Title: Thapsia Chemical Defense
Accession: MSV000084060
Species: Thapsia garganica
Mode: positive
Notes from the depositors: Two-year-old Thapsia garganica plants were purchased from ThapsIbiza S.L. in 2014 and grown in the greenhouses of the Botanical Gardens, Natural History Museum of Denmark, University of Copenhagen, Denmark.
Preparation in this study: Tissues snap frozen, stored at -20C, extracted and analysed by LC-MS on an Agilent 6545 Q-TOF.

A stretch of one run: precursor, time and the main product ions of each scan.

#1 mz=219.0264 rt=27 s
strong (>30%): 86.661 143.659 210.990
medium (5-30%): 105.983

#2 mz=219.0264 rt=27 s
strong (>30%): 68.778 151.160
medium (5-30%): 73.218

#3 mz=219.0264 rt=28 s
strong (>30%): 155.046 173.009
weak (<5%): 155.085 173.077

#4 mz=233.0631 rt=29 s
strong (>30%): 40.960 233.066

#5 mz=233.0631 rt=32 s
strong (>30%): 40.960
medium (5-30%): 74.480
weak (<5%): 41.016

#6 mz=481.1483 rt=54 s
strong (>30%): 120.080 229.114 241.047 241.075 260.000 283.080 293.100 315.173 319.044 367.035 376.061 478.099
medium (5-30%): 91.053 229.824 233.165 243.031 303.997 367.086 459.408 478.467
weak (<5%): 229.165 376.139

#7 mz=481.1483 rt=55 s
strong (>30%): 169.051 481.149
medium (5-30%): 86.096 145.057 147.044 176.072 210.071 229.020 229.119 263.013 269.152 270.965 283.021 283.042 319.699 320.049 371.801 375.118 394.048 459.080 463.106 474.718

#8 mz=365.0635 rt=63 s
strong (>30%): 203.052
medium (5-30%): 62.060 97.064 99.042 111.071 113.938 136.075 147.042 151.953 154.979 169.014 169.121 179.987 185.039 201.006 202.999 231.096 251.992 261.007 275.095
weak (<5%): 203.989 299.017

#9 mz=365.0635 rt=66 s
strong (>30%): 185.042 203.052
medium (5-30%): 70.073 91.054 97.981 100.045 130.086 131.047 141.971 147.042 151.953 158.913 164.069 167.948 170.996 183.032 185.961 186.046 201.127 257.995 280.051 363.224

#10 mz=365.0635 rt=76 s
strong (>30%): 365.063
medium (5-30%): 101.059 177.052 203.054 275.099 309.065 324.043
weak (<5%): 81.070 157.033 185.040 186.120 197.961 212.035 265.844 276.007 282.946 307.163 324.181 340.316 347.191 356.148 363.153

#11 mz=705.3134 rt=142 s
strong (>30%): 553.241 554.249 641.261
medium (5-30%): 504.212 552.233 673.285 705.311
weak (<5%): 536.241 538.219 554.366 555.254 591.221 598.251 623.246 641.384 642.268 687.269

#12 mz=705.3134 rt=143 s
strong (>30%): 488.182 504.213 538.219 553.243 554.249
medium (5-30%): 152.106 400.167 454.175 460.184 476.215 481.219 494.229 503.204 522.225 531.198 536.236 539.227 552.235 563.228 565.245 591.227 641.260

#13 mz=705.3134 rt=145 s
strong (>30%): 554.250 641.260 705.313
medium (5-30%): 552.231 553.242 673.252 673.286
weak (<5%): 269.874 504.214 536.239 543.328 555.249 642.260 656.229 672.278 674.190 674.287 687.262 688.806 689.264 696.344 696.809

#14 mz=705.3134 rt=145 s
strong (>30%): 553.240 554.250 641.259
medium (5-30%): 504.213 538.218 552.236 555.250 672.274 673.285 687.264 705.314
weak (<5%): 258.123 271.154 317.111 338.135 502.195 505.219 623.242 630.275 637.234 642.262 687.289

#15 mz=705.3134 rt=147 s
strong (>30%): 641.260 705.311
medium (5-30%): 552.233 554.248 673.247 673.286
weak (<5%): 73.028 152.107 269.130 361.195 401.186 543.363 553.240 611.242 641.381 642.265 655.235 655.270 674.293 687.267 687.292 688.260

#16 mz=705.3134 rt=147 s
strong (>30%): 554.250 641.260
medium (5-30%): 504.211 552.232 553.242 591.216 623.252 642.262 673.288 705.309
weak (<5%): 140.067 369.101 470.262 536.238 538.217 555.249 564.238 598.262 641.213 641.351 655.270 687.267

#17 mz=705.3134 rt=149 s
strong (>30%): 504.213 538.218 554.249 641.258
medium (5-30%): 225.137 319.140 488.181 494.229 507.205 520.207 521.213 531.202 537.216 539.232 549.208 552.232 553.242 572.234 581.246 591.222 613.264 655.278

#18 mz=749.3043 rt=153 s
strong (>30%): 279.114 460.189 488.181 548.200 550.181 550.213 551.184 565.205 580.227 653.224 667.241
medium (5-30%): 133.101 177.132 241.130 281.130 308.039 402.184 405.206 428.814 491.266 520.204 570.284

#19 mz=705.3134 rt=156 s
strong (>30%): 554.250 641.260
medium (5-30%): 504.213 552.233 553.243 623.252 673.288 705.310
weak (<5%): 173.097 271.144 295.109 398.674 476.152 494.229 514.184 522.227 536.235 538.217 555.256 591.224 642.263 655.241

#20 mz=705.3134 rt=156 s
strong (>30%): 488.181 504.213
medium (5-30%): 152.107 448.185 454.183 460.189 481.223 489.189 494.232 505.212 508.248 521.220 522.226 531.202 536.239 538.219 552.234 553.242 554.252 563.228 591.224 641.260

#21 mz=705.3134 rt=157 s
strong (>30%): 554.250 705.311
medium (5-30%): 504.211 641.259 673.285
weak (<5%): 226.145 258.113 368.049 448.172 549.247 552.235 553.241 555.262 567.241 605.751 623.251 655.234 655.267 664.237 673.245 674.291 687.261

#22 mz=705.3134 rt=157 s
strong (>30%): 504.213 538.218
medium (5-30%): 152.106 253.133 268.117 428.160 466.234 488.183 494.223 503.204 510.220 522.224 536.238 537.249 539.226 550.217 552.235 553.240 554.247 559.190 623.248 641.257

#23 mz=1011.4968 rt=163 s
strong (>30%): 327.157 517.241
medium (5-30%): 111.041 179.083 249.088 267.099 267.135 355.152 415.173
weak (<5%): 83.010 157.101 239.105 328.160 518.245

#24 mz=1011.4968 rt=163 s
strong (>30%): 83.010 111.041 179.083 249.089 327.157
medium (5-30%): 111.005 157.101 239.104 267.099 267.135 355.151
weak (<5%): 250.092 415.173

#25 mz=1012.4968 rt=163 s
strong (>30%): 83.010 111.041 179.083 249.089 250.092 327.157
medium (5-30%): 111.005 112.045 157.101 158.104 180.086 239.104 267.099 267.134 268.102 328.160 355.152
weak (<5%): 240.107 268.138 356.154 415.172

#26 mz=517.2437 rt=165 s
strong (>30%): 83.010 111.041 157.101 179.083 249.088
medium (5-30%): 111.005 267.099 327.156 355.151
weak (<5%): 142.077 239.103 250.092 267.134 415.172

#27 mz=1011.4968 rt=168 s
strong (>30%): 83.010 111.041 157.101 179.083 249.088 327.157
medium (5-30%): 111.005 239.104 267.099 267.135 355.151
weak (<5%): 111.095 179.148 223.108 250.092 328.159 415.172

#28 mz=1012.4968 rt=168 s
strong (>30%): 111.041 327.157 328.160 517.242 518.244
medium (5-30%): 83.010 179.083 180.087 249.089 250.091 267.099 267.135 355.152 356.155 415.173 416.177
weak (<5%): 111.006 112.044 239.105 268.102 268.138 327.250

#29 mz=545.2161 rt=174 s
strong (>30%): 265.061 283.072 355.131 545.215
medium (5-30%): 139.015 157.101 195.074 218.123 259.132 260.136 277.142 278.146 295.109 295.127 383.127 443.147
weak (<5%): 126.980 217.122 228.110 266.065 297.118 478.288

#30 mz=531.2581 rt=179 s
strong (>30%): 125.057 249.089 341.172
medium (5-30%): 83.010 157.101 179.083 267.099 281.151 369.167 531.257
weak (<5%): 111.004 239.103 342.175 429.189

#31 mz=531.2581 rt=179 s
strong (>30%): 125.057 157.101 179.083 249.089
medium (5-30%): 83.010 111.005 250.091 267.100 281.151 341.172 369.167
weak (<5%): 125.112 126.061 142.077 158.106 223.111 239.105 249.168

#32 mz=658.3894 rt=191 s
strong (>30%): 658.385
medium (5-30%): 201.111 335.258 461.327 479.337
weak (<5%): 81.069 123.118 157.102 163.149 185.132 199.096 207.135 217.086 261.224 270.280 275.168 340.170 443.315 511.250 605.367 626.238 641.741

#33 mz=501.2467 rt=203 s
strong (>30%): 251.104
medium (5-30%): 339.157 399.177
weak (<5%): 252.107 501.245

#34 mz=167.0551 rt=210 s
strong (>30%): 69.033 84.959 133.013 149.044
medium (5-30%): 71.030 85.003 96.972
weak (<5%): 69.058 97.022 125.985 149.195

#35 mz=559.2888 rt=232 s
strong (>30%): 111.041 179.083 249.089 327.156
medium (5-30%): 83.010 111.005 157.102 267.099 267.135 355.151 415.173 559.287
weak (<5%): 226.062 239.105 250.089 282.049 283.049 327.248 328.159

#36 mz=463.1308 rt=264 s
strong (>30%): 223.063 281.051 297.082 355.070 371.101
medium (5-30%): 149.045 207.032 429.089
weak (<5%): 73.046 167.055 224.064 266.999 282.052 298.083 341.018 356.071 445.119

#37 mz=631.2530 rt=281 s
strong (>30%): 537.226 581.216
medium (5-30%): 538.229 555.236 587.263
weak (<5%): 105.070 208.035 213.160 238.133 483.257 495.217 499.209 508.183 511.244 522.204 527.239 533.256 537.039 553.216 569.249 582.220 595.232

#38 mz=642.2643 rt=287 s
strong (>30%): 478.232 495.237 496.243 510.257 538.251 582.243
medium (5-30%): 434.206 436.218 437.228 450.236 461.228 462.235 478.198 479.242 480.246 494.235 498.223 506.226 511.269 523.229 554.247 555.256

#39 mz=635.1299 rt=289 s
strong (>30%): 635.129
weak (<5%): 104.106 358.069 434.084 575.227 576.230

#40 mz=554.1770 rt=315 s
strong (>30%): 371.101
medium (5-30%): 223.063 297.082 355.069 372.101
weak (<5%): 281.050 445.119 503.105 519.139

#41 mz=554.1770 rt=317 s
strong (>30%): 223.063 355.070 371.101
medium (5-30%): 73.046 266.999 281.051 297.082 356.070
weak (<5%): 207.031 341.018 429.089

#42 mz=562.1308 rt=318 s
strong (>30%): 562.133
medium (5-30%): 168.094 249.744 327.801 357.141 543.447
weak (<5%): 241.279 357.196 357.216

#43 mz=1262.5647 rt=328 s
strong (>30%): 623.286 624.289 639.283 640.286
weak (<5%): 625.290 639.419 640.417 641.285 645.271 646.269

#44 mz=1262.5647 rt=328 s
strong (>30%): 623.288 624.291 639.282 640.286
medium (5-30%): 621.269 622.274
weak (<5%): 552.269 553.272 639.415 639.436 640.434 640.490 641.289 645.276 646.275

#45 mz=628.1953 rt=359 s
strong (>30%): 223.064 355.072 371.103
medium (5-30%): 73.047 266.999 281.052 297.083 341.019 356.071 372.103 429.091 445.122
weak (<5%): 149.045 355.163 430.092

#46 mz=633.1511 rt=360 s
strong (>30%): 633.151
medium (5-30%): 282.052 282.072
weak (<5%): 98.002 109.099 173.127 256.185 282.108 444.416

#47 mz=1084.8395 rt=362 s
strong (>30%): 585.452
medium (5-30%): 233.191 307.226 309.244 333.240 335.258 338.340 515.371 567.441 586.456
weak (<5%): 123.117 135.116 137.133 147.116 187.148 215.181 231.173 243.212 261.221 305.211 337.273 475.342

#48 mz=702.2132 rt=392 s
strong (>30%): 297.084 355.070 371.102 429.088
medium (5-30%): 223.065 281.051 341.019 356.072 445.121 519.134
weak (<5%): 89.058 221.084 324.977 339.036 355.143 430.091 503.105 684.523

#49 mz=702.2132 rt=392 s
strong (>30%): 73.046 147.065 207.031 267.000 281.053 341.018 355.071
medium (5-30%): 133.086 149.045 223.064 282.055 297.084 324.986 339.036 341.154
weak (<5%): 73.089 265.020 281.117 356.270 371.172 378.261 564.121

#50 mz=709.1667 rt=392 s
strong (>30%): 709.166
medium (5-30%): 107.086 167.020 358.061
weak (<5%): 319.862

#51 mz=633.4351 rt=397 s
strong (>30%): 633.440
medium (5-30%): 55.052 111.081 151.109 207.097 223.199 224.208 269.227 279.233 309.201 325.238 367.285
weak (<5%): 111.127 205.862 214.083 215.176 224.253 269.300 309.249 309.290 325.294 347.223

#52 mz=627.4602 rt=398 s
strong (>30%): 627.461
medium (5-30%): 70.976 71.084 237.072 299.195 311.257 317.212 367.266 373.241 433.455 557.379
weak (<5%): 149.153 237.153 299.243 299.285 311.312 311.684 319.653 433.504 554.274 557.466 557.523

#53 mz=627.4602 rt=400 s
strong (>30%): 95.086 277.348 285.122 392.255
medium (5-30%): 95.106 260.238 373.234
weak (<5%): 285.156 392.342 392.417

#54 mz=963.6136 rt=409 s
strong (>30%): 963.615
medium (5-30%): 186.221 617.223 751.473
weak (<5%): 82.004 107.084 119.103 210.769 401.232 617.276 685.396 686.258 686.756

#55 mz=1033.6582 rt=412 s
strong (>30%): 987.621 1033.661
medium (5-30%): 490.244 697.429 723.443 736.461 795.473 811.458 819.660 861.470 877.545 895.548 905.649 906.568 907.573 923.583 945.593 946.607 947.592 975.617 1005.653 1015.650

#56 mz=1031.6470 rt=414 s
strong (>30%): 60.044 102.090 1031.645
medium (5-30%): 127.025 731.493 787.033 831.492 985.582 1025.777 1028.899
weak (<5%): 60.081 102.140 177.013 760.037 831.570 831.622 841.695 1028.955

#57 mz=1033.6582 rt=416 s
strong (>30%): 1033.652
medium (5-30%): 102.091 527.336 632.879 760.445 771.456 811.488 866.537 880.972 905.564 947.988 987.621 1015.641
weak (<5%): 546.003 771.520 866.620 868.544 906.576 945.604 946.763 1001.209 1027.701

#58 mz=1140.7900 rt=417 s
strong (>30%): 102.091 1140.790
medium (5-30%): 59.058 60.043
weak (<5%): 59.079 60.063 102.119 268.037 289.185 461.418 1125.261 1125.874 1133.826 1133.933 1136.354

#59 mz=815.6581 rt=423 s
strong (>30%): 815.659
weak (<5%): 547.583 810.730

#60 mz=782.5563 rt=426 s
strong (>30%): 60.043 102.092
weak (<5%): 60.092 101.070 750.646

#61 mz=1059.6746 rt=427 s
strong (>30%): 1059.672
medium (5-30%): 577.501 753.705
weak (<5%): 272.884 553.571 577.586 714.792 753.770 804.971 894.528

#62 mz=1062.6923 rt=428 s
strong (>30%): 1044.692 1062.692
medium (5-30%): 185.043 244.174 483.424 596.312 751.460 752.477 768.462 784.463 795.463 810.499 811.496 856.524 866.542 895.592 953.628 974.615 976.626 1045.684
weak (<5%): 780.512 867.553

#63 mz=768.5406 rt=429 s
strong (>30%): 88.075 768.545
medium (5-30%): 60.043 377.244
weak (<5%): 43.015 88.899 656.960 764.667
